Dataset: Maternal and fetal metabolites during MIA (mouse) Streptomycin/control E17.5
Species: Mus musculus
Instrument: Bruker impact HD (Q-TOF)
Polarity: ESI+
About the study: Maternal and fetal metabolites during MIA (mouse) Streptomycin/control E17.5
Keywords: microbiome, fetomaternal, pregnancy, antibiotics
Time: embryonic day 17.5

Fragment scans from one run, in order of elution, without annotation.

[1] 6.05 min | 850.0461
	83.0201 = 65
	118.9664 = 67
	161.0343 = 62
	170.0622 = 81
	326.9529 = 84
	368.9741 = 76
	403.8482 = 62
	543.9570 = 97
	593.2975 = 73
	607.9688 = 92
	612.9658 = 62
	617.9576 = 65
	649.5391 = 67
	675.9743 = 92
	718.8499 = 65
	739.3106 = 81
	775.2808 = 70
	806.7245 = 67
	808.0011 = 1000
	809.0001 = 348
	846.5921 = 151
	850.0517 = 305

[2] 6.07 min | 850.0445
	173.0653 = 126
	190.0426 = 80
	214.8774 = 98
	236.9687 = 80
	245.9323 = 104
	248.9976 = 83
	316.1051 = 114
	531.2998 = 86
	548.9679 = 98
	623.4594 = 132
	655.9802 = 92
	675.9881 = 120
	695.9955 = 104
	701.2760 = 98
	794.4820 = 110
	807.8945 = 89
	807.9360 = 169
	807.9928 = 1000
	809.0183 = 264
	846.5684 = 239
	847.5961 = 107
	850.0559 = 399

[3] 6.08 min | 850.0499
	87.0407 = 97
	180.0707 = 97
	203.1296 = 100
	320.2113 = 123
	325.1289 = 84
	400.3732 = 110
	483.9575 = 97
	522.9680 = 104
	547.4543 = 113
	573.7368 = 91
	580.8753 = 84
	630.9327 = 104
	675.9794 = 120
	686.7687 = 87
	758.3412 = 87
	805.5209 = 175
	806.9780 = 91
	807.9964 = 1000
	808.9919 = 217
	809.0352 = 123
	844.2590 = 100
	850.0525 = 256

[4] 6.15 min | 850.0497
	212.8420 = 83
	225.9305 = 83
	233.8987 = 83
	248.9243 = 99
	249.9500 = 92
	292.9684 = 86
	336.2438 = 92
	348.9763 = 86
	359.6966 = 96
	359.9481 = 99
	387.8955 = 121
	426.9854 = 92
	452.9374 = 86
	457.8810 = 99
	610.7006 = 99
	660.4535 = 102
	675.9771 = 137
	729.0411 = 89
	807.9957 = 1000
	808.9940 = 258
	809.9955 = 102
	850.0549 = 185

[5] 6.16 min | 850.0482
	199.0844 = 91
	214.9298 = 76
	245.9378 = 127
	350.7694 = 79
	509.3225 = 108
	516.2554 = 88
	543.9717 = 102
	554.6551 = 74
	603.7986 = 74
	635.9789 = 94
	675.9829 = 178
	677.0012 = 184
	716.9630 = 74
	720.3900 = 74
	724.7504 = 76
	808.0036 = 1000
	808.9938 = 108
	809.9951 = 88
	810.0709 = 79
	822.0277 = 99
	846.7037 = 82
	850.0372 = 380

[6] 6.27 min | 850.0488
	214.8771 = 50
	229.9256 = 59
	245.9420 = 87
	359.8686 = 57
	359.9614 = 57
	451.9576 = 59
	543.9587 = 110
	563.9607 = 98
	576.7166 = 55
	611.3441 = 59
	676.0046 = 55
	676.9772 = 75
	696.8318 = 55
	719.9560 = 57
	767.8890 = 73
	793.5089 = 57
	796.0614 = 59
	807.9995 = 1000
	809.0073 = 173
	811.1948 = 66
	828.5668 = 71
	850.0535 = 646

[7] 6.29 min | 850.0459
	276.9587 = 75
	314.9220 = 58
	320.9430 = 54
	342.1805 = 54
	347.2926 = 58
	368.9933 = 61
	398.1440 = 54
	409.9338 = 56
	476.8540 = 84
	511.0781 = 56
	521.8179 = 70
	524.5204 = 82
	563.9736 = 61
	631.0380 = 56
	640.6066 = 58
	661.0554 = 56
	675.9396 = 77
	807.8373 = 54
	807.8890 = 79
	808.0064 = 1000
	809.0142 = 221
	850.0460 = 343

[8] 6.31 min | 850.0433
	87.0459 = 61
	226.9802 = 53
	258.9644 = 50
	342.9366 = 69
	382.8737 = 57
	441.9558 = 53
	451.9949 = 63
	484.7631 = 59
	547.4926 = 50
	563.9634 = 78
	564.9761 = 59
	597.0860 = 57
	675.9885 = 65
	778.7803 = 55
	789.2138 = 90
	805.5625 = 55
	807.6797 = 67
	808.0031 = 1000
	808.9896 = 162
	846.6346 = 65
	847.5711 = 55
	850.0483 = 372

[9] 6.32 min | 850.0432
	87.0415 = 144
	135.0087 = 126
	181.9901 = 100
	211.9737 = 74
	228.9118 = 76
	270.8377 = 88
	319.9341 = 118
	359.9438 = 147
	430.8560 = 76
	431.9489 = 79
	449.9761 = 115
	454.9043 = 79
	649.7820 = 97
	673.3455 = 112
	675.9780 = 197
	699.9340 = 109
	777.7717 = 79
	790.0080 = 82
	808.0009 = 1000
	808.9898 = 91
	809.9994 = 118
	850.0508 = 276

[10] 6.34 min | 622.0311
	228.9804 = 82
	243.9409 = 65
	245.9950 = 76
	272.9335 = 85
	278.8946 = 70
	289.8986 = 88
	295.8326 = 65
	326.8222 = 73
	343.0226 = 88
	411.9232 = 94
	421.2253 = 79
	464.7393 = 65
	475.9954 = 114
	489.0255 = 117
	524.3105 = 76
	531.8533 = 76
	539.8011 = 79
	565.8228 = 67
	568.5343 = 70
	575.0869 = 73
	576.0151 = 70
	622.0309 = 1000

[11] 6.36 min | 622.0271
	215.8625 = 70
	232.9967 = 115
	248.0054 = 78
	271.8763 = 89
	278.9535 = 65
	309.9504 = 62
	311.9511 = 57
	329.8903 = 62
	329.9763 = 78
	333.9460 = 76
	365.9384 = 62
	419.0221 = 81
	470.9358 = 78
	476.0093 = 65
	489.8542 = 57
	540.0098 = 73
	555.7446 = 76
	567.8116 = 65
	619.3331 = 83
	619.3659 = 60
	620.4492 = 65
	622.0298 = 1000

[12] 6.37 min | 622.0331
	192.8907 = 96
	222.9609 = 48
	228.9333 = 61
	254.9254 = 74
	280.9654 = 65
	290.9299 = 46
	309.9543 = 46
	331.9699 = 74
	399.2675 = 63
	410.1211 = 57
	412.8901 = 59
	413.9748 = 76
	414.0045 = 78
	477.9727 = 115
	526.4374 = 87
	540.0054 = 65
	550.8843 = 54
	584.8139 = 57
	587.0045 = 52
	595.0670 = 57
	619.3730 = 113
	622.0294 = 1000

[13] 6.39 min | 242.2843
	85.0994 = 60
	144.1000 = 69
	147.1131 = 69
	176.9795 = 66
	192.9100 = 76
	195.9795 = 57
	201.0506 = 76
	210.9307 = 63
	214.9153 = 73
	218.9710 = 50
	219.9729 = 88
	226.9477 = 107
	231.8526 = 50
	242.2824 = 1000

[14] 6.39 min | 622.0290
	203.9601 = 56
	206.9260 = 61
	233.9515 = 56
	289.9469 = 68
	304.9055 = 73
	313.8923 = 56
	329.9503 = 87
	334.9851 = 61
	393.9689 = 148
	411.9698 = 66
	430.8983 = 77
	435.7555 = 61
	464.4138 = 94
	475.9952 = 77
	562.8124 = 82
	594.0510 = 68
	600.5928 = 73
	604.1637 = 61
	619.3641 = 87
	619.4177 = 59
	619.4597 = 59
	622.0370 = 1000

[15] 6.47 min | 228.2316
	88.9683 = 91
	95.0862 = 84
	97.1072 = 143
	144.9570 = 63
	183.0069 = 77
	194.0264 = 45
	203.1369 = 98
	204.9848 = 80
	223.9528 = 73
	228.2349 = 1000

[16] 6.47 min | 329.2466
	105.0696 = 587
	107.0834 = 739
	109.1041 = 1000
	118.0729 = 652
	119.0853 = 630
	131.0856 = 717
	136.1194 = 500
	168.0719 = 522
	175.1480 = 565
	211.2047 = 565
	215.1712 = 565
	229.1932 = 695
	246.9473 = 674
	247.9187 = 543
	255.9155 = 717
	273.1756 = 543
	286.8833 = 739
	293.2309 = 500
	297.9259 = 522
	306.9163 = 652
	308.8915 = 500
	327.2848 = 522

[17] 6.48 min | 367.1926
	142.9518 = 89
	175.1486 = 106
	196.8427 = 80
	213.8488 = 93
	216.8748 = 106
	228.0575 = 71
	239.9599 = 115
	245.0777 = 75
	253.0677 = 53
	260.2570 = 111
	308.8041 = 75
	326.0327 = 119
	328.9404 = 111
	329.2445 = 181
	329.2662 = 177
	333.1022 = 115
	342.2339 = 146
	344.8868 = 133
	365.1307 = 97
	367.1936 = 1000

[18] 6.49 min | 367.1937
	124.0925 = 130
	131.0027 = 134
	143.0717 = 83
	163.0784 = 105
	201.1433 = 91
	206.9327 = 98
	218.9536 = 116
	224.8950 = 76
	249.0721 = 80
	252.1830 = 98
	258.8980 = 80
	264.9396 = 83
	268.9659 = 145
	306.2408 = 105
	311.9464 = 98
	312.9332 = 83
	329.1597 = 120
	332.9301 = 105
	339.1686 = 83
	343.9633 = 94
	365.1232 = 149
	367.1971 = 1000

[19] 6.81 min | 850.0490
	148.0984 = 146
	318.9386 = 137
	341.9319 = 108
	358.6790 = 100
	456.9389 = 96
	481.8205 = 121
	499.2008 = 96
	541.9355 = 100
	543.1034 = 104
	562.0184 = 129
	563.8320 = 100
	563.9614 = 137
	631.6552 = 117
	682.4014 = 104
	698.1632 = 100
	761.9705 = 104
	806.8982 = 112
	807.9275 = 225
	808.0068 = 1000
	808.9946 = 371
	828.7180 = 112
	850.0504 = 763

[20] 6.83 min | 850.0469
	154.9134 = 78
	156.9853 = 63
	297.8714 = 81
	344.9533 = 78
	352.0370 = 56
	356.0208 = 58
	371.0146 = 63
	400.8876 = 58
	483.7593 = 56
	522.8251 = 63
	525.4491 = 52
	653.2793 = 52
	661.0610 = 52
	675.9719 = 72
	680.5365 = 52
	754.8311 = 56
	807.8705 = 108
	807.9941 = 1000
	808.9055 = 61
	808.9756 = 67
	809.0432 = 56
	850.0460 = 435

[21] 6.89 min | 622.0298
	177.1159 = 75
	227.9550 = 68
	256.9177 = 66
	286.9305 = 57
	288.9464 = 75
	310.9270 = 66
	312.1441 = 59
	314.9523 = 64
	324.8543 = 75
	329.9512 = 64
	341.3893 = 68
	367.7823 = 70
	374.8249 = 59
	390.8246 = 84
	415.9773 = 75
	437.8734 = 73
	454.9791 = 97
	465.8859 = 64
	477.9848 = 95
	538.7710 = 73
	619.3735 = 115
	622.0241 = 1000

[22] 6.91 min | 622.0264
	122.9164 = 99
	185.9507 = 144
	238.0648 = 89
	245.9364 = 113
	250.9117 = 89
	288.9383 = 89
	393.9703 = 99
	442.7974 = 116
	451.1324 = 92
	456.0019 = 92
	467.7553 = 116
	476.0068 = 110
	495.2284 = 96
	540.0090 = 151
	541.9973 = 106
	570.2170 = 103
	593.8718 = 113
	599.2551 = 92
	605.2963 = 92
	615.3126 = 92
	619.3799 = 175
	622.0279 = 1000

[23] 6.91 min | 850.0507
	145.0394 = 116
	198.0755 = 71
	248.9197 = 84
	266.9235 = 103
	277.9532 = 77
	310.8925 = 94
	316.9583 = 71
	346.8376 = 77
	432.9555 = 68
	446.1573 = 113
	460.0049 = 81
	492.8593 = 90
	532.6270 = 71
	567.3661 = 81
	599.9929 = 90
	603.1214 = 77
	647.2083 = 84
	675.9871 = 252
	808.0021 = 1000
	809.0090 = 197
	810.0050 = 126
	850.0558 = 258

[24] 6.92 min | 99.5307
	88.0046 = 246
	97.0061 = 1000

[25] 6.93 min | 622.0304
	229.9312 = 109
	233.9947 = 105
	243.0166 = 89
	245.9334 = 148
	267.0455 = 97
	267.9289 = 97
	270.1741 = 109
	333.8063 = 105
	336.9451 = 132
	359.9230 = 89
	365.9463 = 97
	368.9713 = 113
	391.9717 = 132
	413.9694 = 101
	441.6893 = 109
	455.9937 = 128
	518.0248 = 128
	536.0356 = 93
	540.0018 = 234
	576.9589 = 97
	582.3896 = 97
	622.0314 = 1000

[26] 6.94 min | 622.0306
	117.0908 = 124
	152.9952 = 92
	245.9113 = 106
	245.9385 = 88
	247.9343 = 152
	288.9227 = 88
	309.9528 = 88
	320.8198 = 88
	321.0791 = 88
	331.9395 = 99
	357.9979 = 92
	362.4255 = 113
	394.9563 = 92
	406.7190 = 99
	422.7854 = 99
	471.7484 = 92
	479.0111 = 120
	558.0173 = 127
	577.4937 = 95
	579.8412 = 95
	583.0238 = 88
	622.0266 = 1000

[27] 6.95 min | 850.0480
	214.9875 = 107
	235.1041 = 104
	254.9180 = 98
	359.9455 = 80
	370.9769 = 71
	563.9493 = 92
	566.0613 = 116
	675.9814 = 140
	717.1083 = 86
	720.8724 = 77
	726.8703 = 77
	728.8531 = 122
	738.3115 = 151
	755.9220 = 77
	784.7625 = 77
	807.8355 = 83
	808.0093 = 1000
	808.9984 = 288
	809.0685 = 98
	811.4009 = 74
	830.7259 = 98
	850.0397 = 496

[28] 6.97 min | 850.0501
	142.9357 = 67
	305.2478 = 62
	317.9436 = 69
	318.9411 = 72
	339.9404 = 69
	471.9600 = 67
	518.6697 = 90
	543.9925 = 98
	584.0004 = 64
	604.2557 = 67
	646.6210 = 72
	663.9570 = 82
	760.6622 = 77
	791.7200 = 69
	807.4862 = 87
	807.7007 = 64
	807.9272 = 67
	807.9963 = 1000
	808.9970 = 190
	810.7627 = 85
	834.8776 = 69
	850.0516 = 414

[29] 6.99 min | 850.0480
	100.1056 = 107
	201.7931 = 165
	212.9175 = 103
	231.0213 = 107
	267.0109 = 125
	308.0062 = 121
	322.9413 = 116
	340.9196 = 134
	453.9424 = 237
	543.9708 = 130
	674.5441 = 138
	675.9766 = 174
	682.7677 = 143
	718.3454 = 143
	729.3774 = 116
	790.9064 = 107
	807.8679 = 134
	807.9964 = 1000
	808.5907 = 112
	824.1400 = 116
	847.5560 = 116
	850.0511 = 411

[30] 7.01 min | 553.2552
	120.9944 = 106
	136.9465 = 115
	195.0594 = 106
	203.1005 = 150
	210.9118 = 155
	247.9307 = 115
	262.8982 = 111
	366.9024 = 111
	426.7621 = 150
	439.9594 = 119
	440.2371 = 106
	447.8113 = 106
	476.9886 = 111
	504.6715 = 177
	511.9182 = 119
	515.7915 = 155
	527.5008 = 133
	527.9919 = 403
	529.0255 = 265
	537.0101 = 230
	538.4486 = 115
	553.2551 = 1000

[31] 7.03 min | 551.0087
	115.9634 = 915
	119.0914 = 553
	263.1520 = 830
	325.8275 = 553
	334.8760 = 553
	385.4597 = 745
	393.2486 = 596
	438.3630 = 830
	442.7138 = 681
	449.2244 = 617
	484.2386 = 660
	484.9430 = 617
	506.7619 = 596
	527.9769 = 1000
	528.5012 = 553
	528.9986 = 766
	531.2675 = 724
	534.4683 = 553
	536.9910 = 724
	537.5053 = 553
	537.9921 = 681
	539.4966 = 638

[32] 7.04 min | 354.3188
	75.0220 = 100
	77.0057 = 131
	113.0747 = 127
	131.0932 = 122
	137.1305 = 118
	142.9984 = 105
	151.9862 = 140
	184.0816 = 96
	202.9961 = 109
	211.8600 = 114
	216.9436 = 109
	250.9887 = 100
	264.2713 = 105
	279.2240 = 105
	295.2791 = 100
	296.9219 = 122
	312.9475 = 122
	318.3745 = 188
	331.3077 = 1000
	332.2997 = 135
	350.2907 = 109
	354.3187 = 568

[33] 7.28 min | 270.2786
	137.1319 = 98
	141.9567 = 105
	148.8725 = 76
	184.8971 = 113
	229.1306 = 65
	233.0970 = 84
	235.1946 = 44
	235.9726 = 87
	242.9132 = 65
	243.8361 = 102
	245.9298 = 95
	246.9906 = 65
	253.0770 = 102
	270.2795 = 1000

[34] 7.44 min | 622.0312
	125.9900 = 70
	185.9516 = 53
	193.9823 = 87
	249.8766 = 56
	252.9304 = 53
	262.2041 = 126
	314.7497 = 63
	350.7702 = 53
	392.8198 = 63
	393.9699 = 58
	413.9720 = 53
	443.7283 = 56
	455.9776 = 116
	456.8782 = 60
	473.2884 = 60
	477.9878 = 63
	520.0066 = 53
	533.3927 = 63
	571.4125 = 58
	578.9989 = 65
	619.3617 = 70
	622.0289 = 1000

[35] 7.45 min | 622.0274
	212.9159 = 57
	232.9226 = 59
	241.1046 = 81
	245.9358 = 90
	289.9367 = 123
	292.8342 = 81
	331.9584 = 95
	336.9494 = 66
	354.9238 = 66
	356.1193 = 69
	390.7169 = 62
	393.9744 = 73
	413.9995 = 62
	415.3832 = 81
	455.9954 = 88
	477.9966 = 69
	520.7666 = 62
	539.9962 = 116
	577.5260 = 69
	619.3870 = 123
	620.3771 = 59
	622.0293 = 1000

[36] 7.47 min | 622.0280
	153.0162 = 55
	189.9634 = 63
	226.9384 = 67
	274.9268 = 53
	288.9334 = 55
	289.9377 = 53
	305.2480 = 51
	332.9409 = 59
	394.9366 = 65
	413.9699 = 65
	462.7558 = 53
	468.7368 = 53
	515.0056 = 53
	523.1900 = 69
	545.5953 = 51
	546.2290 = 51
	550.7159 = 63
	568.6818 = 71
	612.9760 = 75
	619.3677 = 106
	620.3601 = 77
	622.0269 = 1000

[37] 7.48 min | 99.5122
	90.9491 = 286
	96.0065 = 506
	97.0074 = 1000

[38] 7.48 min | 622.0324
	194.7947 = 80
	208.9084 = 75
	247.9333 = 141
	266.9957 = 97
	295.9508 = 83
	303.1344 = 116
	320.9506 = 66
	321.8032 = 78
	397.1165 = 66
	413.9754 = 100
	417.7039 = 75
	476.0128 = 94
	540.7103 = 66
	558.0366 = 80
	565.8185 = 66
	572.6859 = 69
	580.7781 = 83
	600.0087 = 72
	619.3693 = 136
	620.4084 = 75
	620.4855 = 75
	622.0327 = 1000

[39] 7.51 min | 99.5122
	97.0083 = 1000
	97.8984 = 336
	98.0027 = 260

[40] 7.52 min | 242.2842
	126.9675 = 69
	133.9631 = 62
	152.9518 = 75
	179.9863 = 90
	194.9279 = 41
	200.8840 = 51
	203.1197 = 75
	220.8931 = 69
	228.8951 = 49
	238.8846 = 87
	238.9090 = 69
	242.2812 = 1000

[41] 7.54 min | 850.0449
	175.9827 = 95
	244.8602 = 73
	318.8521 = 92
	319.9602 = 127
	399.0157 = 89
	409.0579 = 92
	441.9766 = 79
	460.6541 = 76
	472.9452 = 79
	495.9427 = 92
	502.6656 = 73
	508.9891 = 79
	541.6458 = 79
	563.9653 = 161
	581.5767 = 85
	630.4740 = 73
	641.7918 = 73
	642.9922 = 98
	646.5729 = 73
	807.9978 = 1000
	809.0231 = 285
	850.0460 = 690

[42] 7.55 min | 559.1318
	80.9454 = 44
	212.8520 = 42
	227.0398 = 126
	230.0301 = 42
	238.9119 = 42
	287.0021 = 56
	299.0641 = 74
	306.7647 = 44
	355.0522 = 89
	357.0586 = 118
	361.0294 = 53
	372.8062 = 68
	373.1007 = 81
	425.6898 = 42
	483.9174 = 58
	512.8934 = 46
	528.6683 = 56
	534.0403 = 47
	541.3640 = 81
	544.7142 = 47
	546.9888 = 47
	559.1324 = 1000

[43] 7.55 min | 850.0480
	115.9189 = 52
	178.9069 = 54
	185.9500 = 77
	193.9969 = 60
	198.0882 = 69
	226.9140 = 48
	228.9326 = 54
	265.9519 = 60
	352.1749 = 54
	360.9344 = 52
	473.6572 = 58
	510.9582 = 52
	542.2517 = 65
	583.9630 = 79
	675.9636 = 165
	759.4081 = 60
	786.5927 = 56
	807.8603 = 60
	807.9263 = 92
	808.0006 = 1000
	809.0062 = 246
	850.0377 = 281

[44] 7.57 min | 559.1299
	119.9447 = 61
	191.0590 = 43
	209.0032 = 53
	225.0306 = 57
	232.8934 = 51
	248.8697 = 49
	267.8225 = 69
	299.0541 = 118
	299.0854 = 69
	350.7928 = 47
	360.9554 = 57
	371.1067 = 118
	373.1061 = 69
	375.6565 = 45
	398.8976 = 51
	448.6505 = 47
	476.9101 = 43
	491.4558 = 61
	492.8971 = 51
	526.1642 = 45
	537.5010 = 134
	559.1341 = 1000

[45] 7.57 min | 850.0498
	136.9200 = 102
	237.9684 = 90
	257.9518 = 63
	390.1323 = 87
	400.0396 = 75
	426.7407 = 69
	450.7697 = 102
	453.2116 = 84
	558.9175 = 75
	564.9521 = 75
	597.2648 = 78
	597.5126 = 90
	635.9792 = 84
	655.9949 = 69
	675.9828 = 171
	702.0665 = 63
	736.4617 = 72
	760.8195 = 84
	774.9367 = 78
	807.9966 = 1000
	808.9804 = 153
	850.0384 = 455

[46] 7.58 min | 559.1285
	85.1029 = 58
	211.0329 = 51
	223.0626 = 60
	225.0379 = 57
	253.9137 = 46
	261.1730 = 44
	282.0500 = 55
	300.0582 = 65
	300.6763 = 62
	302.0606 = 46
	350.2706 = 52
	357.0674 = 68
	372.0549 = 47
	372.1092 = 74
	373.1002 = 117
	374.9925 = 65
	411.9616 = 63
	466.9779 = 47
	489.5071 = 68
	517.7377 = 47
	521.1281 = 55
	559.1326 = 1000

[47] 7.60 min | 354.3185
	107.0551 = 134
	113.0759 = 78
	121.0676 = 78
	131.0902 = 78
	141.0878 = 81
	146.1048 = 78
	147.0826 = 88
	184.0744 = 117
	206.8944 = 88
	236.9336 = 163
	239.2343 = 95
	248.2088 = 78
	251.1051 = 74
	267.1601 = 78
	330.8368 = 120
	331.3037 = 597
	332.3060 = 325
	334.2853 = 88
	338.2211 = 95
	343.9151 = 81
	352.1700 = 78
	354.3153 = 1000

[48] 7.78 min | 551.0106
	115.9609 = 438
	133.9694 = 438
	232.9202 = 391
	250.9092 = 531
	281.9430 = 500
	319.9801 = 562
	331.7625 = 484
	357.8725 = 391
	366.9299 = 391
	476.9247 = 578
	480.7840 = 422
	519.0419 = 562
	526.6993 = 484
	527.7863 = 406
	528.0066 = 828
	528.1346 = 500
	531.3894 = 828
	536.9366 = 500
	537.0213 = 1000
	537.5085 = 844
	539.4932 = 500
	540.5037 = 453

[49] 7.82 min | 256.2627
	80.9479 = 32
	155.9736 = 31
	156.9572 = 31
	192.8851 = 41
	194.8803 = 32
	200.9290 = 56
	207.0134 = 27
	213.1457 = 43
	214.2188 = 29
	220.8805 = 32
	231.9468 = 44
	233.1476 = 41
	233.8950 = 186
	235.8921 = 96
	236.9908 = 39
	238.1738 = 73
	239.2594 = 29
	250.8567 = 20
	251.9178 = 142
	252.9098 = 89
	253.9107 = 24
	256.2625 = 1000

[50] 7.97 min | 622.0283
	135.0022 = 55
	146.9146 = 50
	190.9340 = 55
	251.9525 = 80
	289.9490 = 68
	295.1525 = 59
	324.7949 = 57
	349.2578 = 55
	393.9751 = 116
	398.9582 = 53
	404.8845 = 64
	415.2310 = 57
	463.7304 = 59
	465.3991 = 66
	470.7616 = 53
	475.9933 = 84
	485.2448 = 73
	540.0020 = 89
	552.0195 = 59
	559.6741 = 80
	619.3666 = 185
	622.0359 = 1000

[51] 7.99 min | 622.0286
	229.9245 = 57
	244.9373 = 87
	254.8592 = 74
	269.7632 = 59
	271.0381 = 79
	289.9453 = 99
	293.1789 = 59
	310.9190 = 57
	331.9465 = 77
	333.9486 = 114
	382.9992 = 77
	398.7905 = 64
	448.9217 = 57
	455.9646 = 59
	468.6943 = 57
	482.3159 = 64
	554.6655 = 57
	603.0837 = 89
	619.3741 = 134
	619.4105 = 106
	620.4066 = 97
	622.0275 = 1000

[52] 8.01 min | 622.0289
	137.1359 = 76
	206.9687 = 91
	216.8541 = 76
	232.9213 = 76
	245.9393 = 99
	258.1087 = 94
	267.9319 = 88
	288.2204 = 96
	289.9440 = 85
	290.9257 = 91
	370.1499 = 88
	393.9765 = 76
	415.9691 = 91
	428.0453 = 82
	451.2899 = 88
	477.9910 = 79
	489.5176 = 85
	493.9966 = 140
	517.2454 = 88
	619.3624 = 120
	620.4014 = 99
	622.0303 = 1000

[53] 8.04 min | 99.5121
	84.9924 = 514
	88.0046 = 635
	89.0009 = 297
	92.9481 = 324
	97.0087 = 1000

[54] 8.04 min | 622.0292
	154.0825 = 82
	167.0156 = 54
	183.9534 = 84
	229.9195 = 90
	269.9340 = 62
	287.9483 = 57
	301.8386 = 95
	308.2031 = 109
	350.8653 = 60
	368.9529 = 68
	417.7224 = 62
	439.8088 = 60
	461.9418 = 60
	475.3647 = 62
	536.6594 = 71
	540.0158 = 168
	578.7368 = 73
	600.7626 = 139
	601.6884 = 57
	619.3727 = 283
	619.8462 = 65
	622.0317 = 1000

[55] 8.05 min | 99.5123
	83.0857 = 431
	88.0061 = 1000
	97.0065 = 984
	98.0077 = 415

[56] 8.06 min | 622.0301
	149.9437 = 54
	206.9684 = 47
	210.9140 = 58
	215.8873 = 52
	236.9074 = 45
	243.9397 = 125
	286.9375 = 43
	351.9536 = 88
	353.9535 = 49
	450.9993 = 60
	477.9932 = 56
	518.9354 = 62
	555.2144 = 54
	561.1821 = 49
	575.3088 = 69
	577.0170 = 47
	579.5464 = 54
	587.9604 = 47
	617.1946 = 62
	619.3998 = 116
	620.3676 = 99
	622.0287 = 1000

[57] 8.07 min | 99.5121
	74.9302 = 68
	79.0200 = 93
	88.0045 = 759
	89.9492 = 105
	97.0087 = 1000

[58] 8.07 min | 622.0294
	184.0705 = 73
	239.0499 = 65
	248.8579 = 55
	263.9236 = 50
	286.1178 = 76
	296.8207 = 60
	332.9357 = 63
	352.7713 = 68
	377.8815 = 50
	391.9370 = 60
	438.7500 = 55
	443.7706 = 55
	467.7426 = 50
	477.9861 = 162
	540.0164 = 117
	551.1597 = 73
	558.0168 = 55
	581.1987 = 60
	619.3687 = 154
	620.3701 = 65
	620.4407 = 73
	622.0314 = 1000

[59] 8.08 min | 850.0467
	112.9942 = 70
	155.9713 = 73
	161.0207 = 99
	165.9458 = 90
	223.1302 = 70
	230.8659 = 67
	286.8194 = 64
	319.2564 = 64
	328.8589 = 73
	331.0042 = 87
	368.9619 = 114
	382.8583 = 76
	430.7781 = 93
	432.9265 = 90
	447.7656 = 82
	543.9659 = 87
	675.9881 = 178
	684.2584 = 85
	768.7391 = 99
	807.8783 = 79
	807.9973 = 1000
	809.0115 = 245

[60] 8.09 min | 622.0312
	130.0411 = 55
	184.9313 = 49
	259.8638 = 51
	282.0761 = 57
	285.9544 = 134
	289.9432 = 125
	292.0805 = 51
	393.9830 = 57
	475.9836 = 59
	517.4019 = 96
	520.7289 = 49
	521.7267 = 51
	540.0156 = 117
	559.6531 = 55
	575.3549 = 57
	580.0420 = 57
	583.6183 = 70
	607.2517 = 55
	619.3648 = 174
	619.9821 = 76
	620.3735 = 72
	622.0262 = 1000
